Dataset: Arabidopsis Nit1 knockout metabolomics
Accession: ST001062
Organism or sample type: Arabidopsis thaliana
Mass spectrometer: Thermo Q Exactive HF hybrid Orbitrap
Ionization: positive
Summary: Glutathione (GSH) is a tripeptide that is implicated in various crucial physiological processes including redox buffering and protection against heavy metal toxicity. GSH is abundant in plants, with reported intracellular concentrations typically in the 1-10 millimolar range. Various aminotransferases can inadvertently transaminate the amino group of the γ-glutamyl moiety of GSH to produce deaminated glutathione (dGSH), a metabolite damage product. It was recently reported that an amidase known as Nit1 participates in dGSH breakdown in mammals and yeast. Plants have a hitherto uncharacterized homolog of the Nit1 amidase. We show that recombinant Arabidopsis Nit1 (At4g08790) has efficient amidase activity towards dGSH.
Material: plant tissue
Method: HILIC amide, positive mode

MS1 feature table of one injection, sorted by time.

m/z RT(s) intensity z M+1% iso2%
214.080 30 6.1e5 - - -
163.133 30 2.2e6 - - -
146.064 31 2.5e6 - - -
130.050 31 5.9e5 - - -
88.076 33 3.5e6 - - -
61.040 33 1.4e6 - - -
92.037 33 1.1e6 1 8 -
146.064 34 2.5e6 - - -
163.133 35 2.3e6 - - -
118.065 35 1.8e6 - - -
92.037 35 8.0e5 - - -
61.040 36 1.3e6 - - -
61.040 37 1.5e6 - - -
118.065 38 1.8e6 - - -
88.076 40 3.5e6 - - -
122.097 40 5.5e5 - - -
61.040 40 1.4e6 - - -
84.045 41 5.0e5 - - -
61.040 43 1.4e6 - - -
118.065 43 1.8e6 - - -
74.097 43 6.6e5 - - -
92.037 44 1.0e6 - - -
144.982 45 2.8e6 - - -
146.064 45 2.7e6 - - -
61.040 46 1.4e6 - - -
214.102 47 6.5e5 - - -
74.097 47 5.9e5 - - -
163.133 48 2.2e6 - - -
368.983 48 5.9e5 - - -
370.980 48 5.8e5 - - -
124.087 48 5.8e5 - - -
491.293 49 5.9e5 1 28 -
88.076 49 3.5e6 - - -
144.982 49 2.7e6 - - -
130.159 49 1.7e6 - - -
84.045 49 5.2e5 - - -
210.110 49 6.6e5 1 12 -
74.097 50 6.6e5 - - -
88.076 50 3.5e6 - - -
141.001 51 1.5e6 - - -
871.574 52 3.1e6 1 53 17
610.185 52 1.3e6 1 59 39
708.513 52 1.3e6 1 54 10
647.459 52 9.2e5 1 43 10
73.715 52 5.7e5 - - -
701.410 52 5.6e5 1 41 -
610.541 52 6.9e5 1 48 -
518.369 53 2.0e6 1 27 -
391.285 53 1.5e6 1 30 -
608.526 53 1.4e6 1 46 -
419.316 53 1.2e6 1 28 -
371.316 53 5.2e5 - - -
403.233 53 1.6e6 1 21 -
376.306 53 1.0e6 1 21 -
149.023 53 1.0e6 - - -
359.280 53 7.7e5 1 21 -
364.270 54 3.7e6 1 18 -
149.024 54 3.3e6 1 8 -
347.243 54 1.5e6 - - -
231.159 54 1.3e6 - - -
229.180 54 1.1e6 - - -
269.248 54 1.1e6 - - -
248.053 54 8.7e5 - - -
313.144 54 8.5e5 - - -
205.086 54 8.4e5 - - -
255.232 54 8.1e5 - - -
241.216 54 7.6e5 - - -
246.207 54 5.1e5 - - -
227.201 55 1.4e6 - - -
302.233 55 5.7e5 - - -
244.228 55 5.1e5 - - -
186.131 55 5.1e5 - - -
177.055 55 1.4e6 - - -
223.097 55 1.2e6 - - -
98.984 55 1.1e6 - - -
292.176 55 1.0e6 - - -
149.060 55 8.9e5 - - -
291.232 55 7.1e5 1 19 -
332.150 55 6.2e5 1 20 -
399.251 55 5.4e5 - - -
213.185 55 5.0e5 - - -
340.249 56 1.7e6 1 23 -
307.227 56 5.4e5 1 19 -
236.113 56 3.6e6 1 10 -
146.064 56 2.5e6 1 7 -
230.175 56 9.6e5 1 11 -
306.301 56 9.6e5 1 16 -
159.065 56 8.7e5 - - -
277.128 56 7.1e5 - - -
213.149 56 6.6e5 - - -
246.170 56 6.6e5 - - -
289.274 56 6.6e5 - - -
568.428 56 6.2e5 1 45 -
254.212 57 1.4e6 - - -
227.164 57 6.2e5 - - -
195.138 57 5.8e5 - - -
256.228 57 5.2e5 - - -
169.123 57 3.6e6 1 10 -
424.283 57 3.0e6 1 25 -
209.178 57 2.8e6 1 13 -
